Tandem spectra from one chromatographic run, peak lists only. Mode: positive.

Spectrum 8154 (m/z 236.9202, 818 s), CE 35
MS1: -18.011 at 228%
147.359 999
173.459 978
147.340 765
147.349 756
147.368 645
147.379 584
88.519 478
58.758 474
64.047 466
68.751 463
123.813 428
206.553 420
56.620 416
118.310 416

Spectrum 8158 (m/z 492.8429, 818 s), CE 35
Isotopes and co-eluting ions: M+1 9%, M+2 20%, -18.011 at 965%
82.085 999
241.085 941
474.347 816
165.131 813
424.884 789
307.669 779
98.032 701
337.200 691

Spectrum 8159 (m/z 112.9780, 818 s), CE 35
71.951 999
69.044 167
96.080 159
54.671 122
59.552 118
58.229 117
104.668 117

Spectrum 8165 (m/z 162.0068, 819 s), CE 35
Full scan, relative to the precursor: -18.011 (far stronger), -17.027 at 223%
83.348 999
159.080 846
67.547 837
65.202 824
89.654 817
76.816 803
57.303 785
55.497 779
123.394 767

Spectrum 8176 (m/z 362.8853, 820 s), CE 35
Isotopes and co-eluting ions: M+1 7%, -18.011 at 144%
269.787 999
224.883 962
164.024 921
153.118 885
264.763 824
129.989 783
83.916 771

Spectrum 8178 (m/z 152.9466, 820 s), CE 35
130.016 999
102.021 902
108.044 841
107.000 833
126.054 566
79.054 416

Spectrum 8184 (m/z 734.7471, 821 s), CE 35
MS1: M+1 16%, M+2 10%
232.927 999
604.790 979
474.832 919
362.885 671
214.917 376
492.843 339
344.874 291
250.938 211
380.897 203
622.798 186
734.750 127
255.944 77
319.354 66
569.189 64

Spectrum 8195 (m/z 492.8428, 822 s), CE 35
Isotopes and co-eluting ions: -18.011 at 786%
232.927 999
464.128 974
288.686 889
187.111 883
118.037 841
225.102 822
387.221 820

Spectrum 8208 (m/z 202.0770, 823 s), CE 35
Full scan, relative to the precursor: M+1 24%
202.077 999
122.130 32
82.954 31
98.960 30
55.062 29
72.985 27

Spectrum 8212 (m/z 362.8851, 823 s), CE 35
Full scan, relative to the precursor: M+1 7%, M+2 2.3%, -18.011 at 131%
183.110 999
159.955 985
62.029 877
154.887 877

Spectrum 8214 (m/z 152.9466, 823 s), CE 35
107.000 999
130.016 846
102.021 560
60.056 451

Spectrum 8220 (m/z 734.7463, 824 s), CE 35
474.833 999
232.927 950
604.790 768
214.917 361
492.841 301
362.885 285
344.875 225
380.897 216
622.802 198
250.937 176
558.832 160
313.663 145
330.265 128
271.281 124

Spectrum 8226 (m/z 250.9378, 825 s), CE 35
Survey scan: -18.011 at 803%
59.049 999
98.984 684
57.063 153
57.069 153

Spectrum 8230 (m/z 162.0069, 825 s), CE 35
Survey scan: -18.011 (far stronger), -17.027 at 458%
61.625 999
138.652 987
117.014 950
148.769 945
79.240 886
114.390 878
53.941 877
105.738 826
148.518 824
50.890 821
157.008 812
122.822 806
93.291 794
118.336 751

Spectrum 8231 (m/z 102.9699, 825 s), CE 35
86.060 999
56.965 408
98.838 196
87.684 190
61.940 183
51.493 154
50.338 150
81.670 150

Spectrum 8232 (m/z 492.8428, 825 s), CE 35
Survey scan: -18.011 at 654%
253.779 999
386.935 991
126.146 932
487.242 865

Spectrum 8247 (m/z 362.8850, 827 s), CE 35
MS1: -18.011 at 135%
249.820 999
123.910 919
93.000 865
295.728 833
304.161 829
197.980 806
72.093 772

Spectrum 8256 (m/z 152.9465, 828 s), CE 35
107.001 999
130.016 866
102.022 751
88.990 609
108.044 523
66.923 471
86.030 464
149.849 461
74.029 420
73.028 391
71.045 390

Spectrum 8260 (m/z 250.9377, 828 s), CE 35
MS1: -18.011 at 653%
59.049 999
98.984 445
147.958 118
126.831 113
221.126 109
98.099 108
55.974 107

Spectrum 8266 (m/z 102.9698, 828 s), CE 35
86.060 999
56.964 531
53.879 194
54.792 188
57.682 173
51.417 165
71.068 154

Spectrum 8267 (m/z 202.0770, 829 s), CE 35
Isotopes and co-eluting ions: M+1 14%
202.077 999
183.160 37
198.948 34
120.050 31

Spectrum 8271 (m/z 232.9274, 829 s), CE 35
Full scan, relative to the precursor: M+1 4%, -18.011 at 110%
171.010 999
184.781 985
136.121 979
109.949 965

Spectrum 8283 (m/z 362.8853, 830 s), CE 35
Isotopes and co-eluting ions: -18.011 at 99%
103.943 999
189.213 963
297.292 893
273.190 890

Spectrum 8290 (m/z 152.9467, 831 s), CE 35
107.000 999
130.016 637
88.990 358
78.003 292
94.048 283

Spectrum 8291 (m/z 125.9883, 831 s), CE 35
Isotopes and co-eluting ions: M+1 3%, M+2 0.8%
84.959 999
56.964 520
102.970 147
125.986 35
120.980 28
53.038 25

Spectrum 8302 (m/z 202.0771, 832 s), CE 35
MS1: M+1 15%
202.077 999
81.008 39
56.944 37
59.061 33

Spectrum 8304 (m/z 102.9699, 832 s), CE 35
86.059 999
56.964 235
59.235 131
55.544 125
80.366 124
65.967 123
75.302 115
73.450 112
73.143 110
89.202 100

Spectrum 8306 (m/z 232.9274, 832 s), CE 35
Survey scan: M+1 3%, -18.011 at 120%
170.001 999
186.028 985
106.936 960
90.112 932

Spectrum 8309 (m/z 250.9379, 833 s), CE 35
59.049 999
98.984 665
81.971 162
165.827 161
223.074 154

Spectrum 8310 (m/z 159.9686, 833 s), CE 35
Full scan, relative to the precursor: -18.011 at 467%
93.036 999
92.052 759
91.990 318
119.113 278

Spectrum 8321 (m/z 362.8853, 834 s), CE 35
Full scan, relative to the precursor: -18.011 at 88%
149.116 999
142.898 876
90.973 782
344.995 766
106.961 742

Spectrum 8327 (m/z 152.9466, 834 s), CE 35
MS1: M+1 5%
107.000 999
102.021 600
130.016 437
88.989 351
108.043 243

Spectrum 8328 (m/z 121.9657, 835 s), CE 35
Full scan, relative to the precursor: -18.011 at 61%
94.065 999
80.049 459
59.982 408
61.004 389

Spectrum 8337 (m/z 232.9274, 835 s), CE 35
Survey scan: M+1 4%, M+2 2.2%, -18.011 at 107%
173.459 999
108.543 407
162.150 325
73.808 297
134.468 283
187.975 275
96.633 274
75.241 274
129.774 269
97.591 262
118.374 254
126.274 253
196.770 239
174.294 235

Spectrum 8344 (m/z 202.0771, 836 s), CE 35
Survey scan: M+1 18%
202.077 999
132.969 61
76.986 34
68.990 33

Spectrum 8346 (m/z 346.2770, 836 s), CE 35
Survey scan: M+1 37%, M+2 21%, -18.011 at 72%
93.036 999
75.026 626
304.229 575
117.073 291
286.219 262
175.081 108
311.222 108
66.941 106
131.044 102

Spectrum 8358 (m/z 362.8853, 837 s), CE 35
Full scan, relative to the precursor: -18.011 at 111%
217.900 999
242.130 924
226.203 862
224.115 839
71.064 814

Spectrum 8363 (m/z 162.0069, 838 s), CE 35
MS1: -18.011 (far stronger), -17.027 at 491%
150.422 999
67.598 859
66.840 851
78.265 848
135.002 838
59.735 836
56.744 825
109.457 821
59.460 782
55.423 731
61.601 715

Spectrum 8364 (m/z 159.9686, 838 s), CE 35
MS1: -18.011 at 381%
92.052 999
93.036 639
79.071 495
65.039 480
97.088 471
57.026 456
149.908 450
83.871 412
90.859 384

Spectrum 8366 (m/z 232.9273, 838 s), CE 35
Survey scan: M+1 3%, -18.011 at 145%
173.461 999
59.115 270
104.654 239
135.838 227
130.095 226
61.838 224
88.438 209
87.623 203
64.448 202

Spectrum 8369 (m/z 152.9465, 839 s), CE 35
130.016 999
102.021 999
107.000 954
66.909 464
120.032 395
95.116 351

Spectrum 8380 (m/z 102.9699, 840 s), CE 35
86.060 999
56.964 316
50.900 122
71.940 121

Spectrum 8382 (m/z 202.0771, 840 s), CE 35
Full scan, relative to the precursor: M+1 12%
202.077 999
179.011 41
63.083 34
52.903 31
157.810 30
172.939 30
193.207 28

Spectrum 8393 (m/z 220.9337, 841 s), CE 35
173.463 999
90.976 564
173.454 199
61.643 170
163.250 156
89.706 154
189.603 151
81.783 148
63.267 148
83.351 140
58.632 137
56.838 135
53.350 134

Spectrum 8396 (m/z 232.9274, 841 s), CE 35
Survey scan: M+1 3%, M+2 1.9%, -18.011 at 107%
173.461 999
65.045 291
220.198 272
81.159 268
95.507 268
92.471 248
225.525 240
211.224 240
99.300 231
137.478 225
56.226 223
109.340 214
54.350 212

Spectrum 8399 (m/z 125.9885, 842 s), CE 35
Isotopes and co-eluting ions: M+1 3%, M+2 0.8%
84.959 999
56.964 522
102.970 160
125.986 34
53.038 34
71.012 33
120.980 32
81.033 30
56.049 26

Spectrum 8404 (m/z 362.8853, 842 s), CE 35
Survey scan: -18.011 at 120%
173.462 999
124.518 175
71.600 158
87.402 154
117.032 140
88.664 139
61.579 130

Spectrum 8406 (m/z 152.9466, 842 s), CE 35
130.016 999
107.000 969
108.044 725
126.054 715
102.021 646
73.923 567
88.990 491

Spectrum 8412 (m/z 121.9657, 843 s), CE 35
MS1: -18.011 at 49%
93.057 999
106.045 773

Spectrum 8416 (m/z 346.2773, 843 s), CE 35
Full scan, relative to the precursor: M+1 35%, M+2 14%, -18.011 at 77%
304.229 999
93.036 866
117.072 522
75.026 486
242.230 158
132.091 134
292.003 129
341.858 120
94.049 119
179.913 113
77.889 106

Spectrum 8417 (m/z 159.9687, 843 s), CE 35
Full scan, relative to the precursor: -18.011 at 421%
93.036 999
92.052 869
64.452 497
119.601 486
128.297 475
109.519 455
59.663 442
72.562 434
103.718 431
122.587 414
61.875 360

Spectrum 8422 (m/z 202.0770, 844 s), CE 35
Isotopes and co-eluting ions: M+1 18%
202.077 999
53.908 40
180.788 37
94.023 37
64.933 35

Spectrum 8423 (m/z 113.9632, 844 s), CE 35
66.072 999
75.877 896
106.121 836

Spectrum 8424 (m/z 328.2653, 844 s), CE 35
98.984 999
93.036 580
117.073 416
75.026 364
89.059 258
304.230 227
255.960 188
78.076 181
209.819 165
73.939 154

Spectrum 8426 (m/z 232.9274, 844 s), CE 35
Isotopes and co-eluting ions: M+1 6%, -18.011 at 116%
173.461 999
198.361 288
195.730 271
76.670 260
56.879 245
55.991 232
97.584 214

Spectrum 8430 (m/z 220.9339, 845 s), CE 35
90.976 999
72.004 308
181.210 284
124.113 262
211.773 257

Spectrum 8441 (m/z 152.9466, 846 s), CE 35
107.000 999
130.016 783
108.044 481
102.021 461
55.959 336
62.002 297

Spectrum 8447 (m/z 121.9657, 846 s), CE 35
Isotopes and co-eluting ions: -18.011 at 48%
94.065 999
93.057 889
62.929 867
121.965 725
95.014 548
71.921 484
91.952 475

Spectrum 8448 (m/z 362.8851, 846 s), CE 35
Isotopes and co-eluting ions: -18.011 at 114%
128.926 999
107.865 968
76.926 966
319.216 957
223.176 937
70.006 901
113.981 866
92.030 859

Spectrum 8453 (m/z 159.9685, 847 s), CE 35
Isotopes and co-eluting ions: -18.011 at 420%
93.036 999
92.052 848
136.042 455
71.892 357
56.011 338
92.061 307
109.068 298

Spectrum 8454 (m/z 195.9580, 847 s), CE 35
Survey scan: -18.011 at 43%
160.148 999
73.028 893
63.942 729
180.909 694

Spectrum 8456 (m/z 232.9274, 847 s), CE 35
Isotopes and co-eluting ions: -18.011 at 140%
173.458 999
93.846 212
78.653 192
90.420 184
54.249 174
73.162 170
71.709 164
89.665 162
81.431 160
69.446 149

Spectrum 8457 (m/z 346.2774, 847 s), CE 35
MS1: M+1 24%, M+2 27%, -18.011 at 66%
304.229 999
93.036 753
75.026 451
117.072 431
286.218 208
112.856 130
242.229 118
207.806 117
61.075 110
82.999 93

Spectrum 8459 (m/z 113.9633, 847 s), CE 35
67.029 999
96.080 993
89.872 931
79.054 908

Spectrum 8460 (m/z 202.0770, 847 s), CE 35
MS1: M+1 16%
202.077 999
173.463 64
147.363 63
147.353 61
173.456 36
147.390 36
96.403 35
147.382 33
128.748 32
135.043 32
80.434 32
147.344 31
60.436 30
80.648 30

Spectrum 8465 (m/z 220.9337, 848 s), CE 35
90.976 999
173.465 788
173.456 508
96.154 279
180.351 238
187.195 235
131.763 231
212.693 229
82.051 227
83.424 227
71.699 221
87.776 218
61.613 213
64.491 209

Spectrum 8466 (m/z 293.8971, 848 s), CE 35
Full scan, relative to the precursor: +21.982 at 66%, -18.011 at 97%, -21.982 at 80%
95.859 999
228.055 984
118.158 889
149.121 837

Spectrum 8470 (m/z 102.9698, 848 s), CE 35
86.060 999
86.062 229
84.959 165
74.674 159
73.440 159
61.667 156

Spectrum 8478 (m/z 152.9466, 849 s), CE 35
130.016 999
107.000 969
102.021 854
126.054 424
108.044 411
56.966 339

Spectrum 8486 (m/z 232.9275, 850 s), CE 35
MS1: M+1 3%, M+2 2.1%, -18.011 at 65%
191.868 999
210.231 902
209.986 901
186.115 866
61.089 843

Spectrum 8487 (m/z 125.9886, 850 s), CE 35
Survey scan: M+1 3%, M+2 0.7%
84.959 999
56.964 538
102.970 248
120.980 71
53.038 57
71.012 46
81.033 39
56.049 32
125.986 30
80.049 23
70.065 22

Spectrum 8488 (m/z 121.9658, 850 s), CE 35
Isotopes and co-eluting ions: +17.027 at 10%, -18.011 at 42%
93.057 999
59.907 989
72.007 965
119.933 803

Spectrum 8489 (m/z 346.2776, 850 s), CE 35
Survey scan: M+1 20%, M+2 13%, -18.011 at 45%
304.229 999
93.036 773
75.026 633
117.072 495
138.943 127
227.027 123
160.837 120

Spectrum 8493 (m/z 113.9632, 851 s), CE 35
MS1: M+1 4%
90.947 999
72.937 865
69.069 461
102.095 419

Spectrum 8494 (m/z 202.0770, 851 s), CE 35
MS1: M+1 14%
202.077 999
132.969 41
171.125 37
96.024 36
69.062 32
99.021 32

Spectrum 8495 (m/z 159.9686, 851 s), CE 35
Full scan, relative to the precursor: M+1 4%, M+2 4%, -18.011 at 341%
147.358 999
92.052 885
93.036 809
147.367 486
147.349 467
147.376 418
53.756 331
147.385 330
72.257 325
81.153 313
123.028 298
139.403 297
73.181 289
97.598 280

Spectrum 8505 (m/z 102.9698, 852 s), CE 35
86.060 999
52.499 150
73.940 142
63.861 139
73.691 138
50.248 123

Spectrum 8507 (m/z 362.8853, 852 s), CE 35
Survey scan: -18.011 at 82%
164.920 999
343.775 921
189.043 825
347.385 802
257.220 739
91.045 717

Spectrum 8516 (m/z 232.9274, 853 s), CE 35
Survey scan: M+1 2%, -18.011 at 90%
173.458 999
59.272 486
56.772 440
73.705 426
68.932 424
57.294 398
192.446 394
62.371 391
158.636 378
53.473 368
75.869 365
211.332 362

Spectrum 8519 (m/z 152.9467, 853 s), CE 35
107.000 999
102.021 709
130.016 452
80.049 422
54.011 413
148.196 411
50.972 382

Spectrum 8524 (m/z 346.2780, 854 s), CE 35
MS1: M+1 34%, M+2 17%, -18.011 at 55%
93.036 999
304.229 692
75.026 588
117.073 302
286.219 141
124.090 113
308.961 101
291.840 100
231.250 92
141.028 91
327.696 90
169.165 90

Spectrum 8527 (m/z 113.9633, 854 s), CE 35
72.937 999
61.092 806
59.993 748

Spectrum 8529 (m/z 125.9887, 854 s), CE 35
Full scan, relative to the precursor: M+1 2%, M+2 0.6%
84.959 999
56.964 580
102.970 251
120.980 70
53.038 60
81.033 49
71.012 37
56.049 36
125.986 32
54.034 24
108.044 23
70.065 23
80.049 22

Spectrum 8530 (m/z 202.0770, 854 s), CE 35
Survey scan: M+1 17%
202.077 999
132.969 43
139.130 34
75.063 32
80.945 31
73.021 31
68.898 28
87.102 28
66.078 28
60.942 27

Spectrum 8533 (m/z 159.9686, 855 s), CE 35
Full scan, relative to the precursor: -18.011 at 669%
93.036 999
92.052 783
88.915 405
69.067 324
74.890 305

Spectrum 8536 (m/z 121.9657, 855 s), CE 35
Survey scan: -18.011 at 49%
94.065 999
93.057 540
80.049 475
52.950 355

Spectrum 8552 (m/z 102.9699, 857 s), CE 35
86.060 999
50.137 173
101.144 162
59.535 148

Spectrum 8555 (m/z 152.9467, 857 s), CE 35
107.000 999
130.016 860
102.021 791
108.044 464
57.035 434
101.004 431
105.949 430
95.015 383

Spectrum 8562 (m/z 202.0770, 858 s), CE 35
202.077 999
132.969 48
199.916 40
157.022 40
91.915 34
67.062 33
86.974 31
188.892 31

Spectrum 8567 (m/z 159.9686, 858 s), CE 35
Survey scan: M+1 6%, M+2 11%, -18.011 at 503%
92.052 999
93.036 898
131.974 784
71.946 530
92.930 503

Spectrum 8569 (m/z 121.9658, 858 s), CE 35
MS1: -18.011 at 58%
94.065 999
80.049 959
93.057 771
62.929 626
73.034 557

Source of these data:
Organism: Homo sapiens
Mass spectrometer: Obitrap ID-X Tribrid
Sample: clinical group: deceased body donor; method: HILIC, positive ESI, metabolomics; time: 219 days post-mortem; decomposition stage: Skeletonised; material: tibial bone
Title: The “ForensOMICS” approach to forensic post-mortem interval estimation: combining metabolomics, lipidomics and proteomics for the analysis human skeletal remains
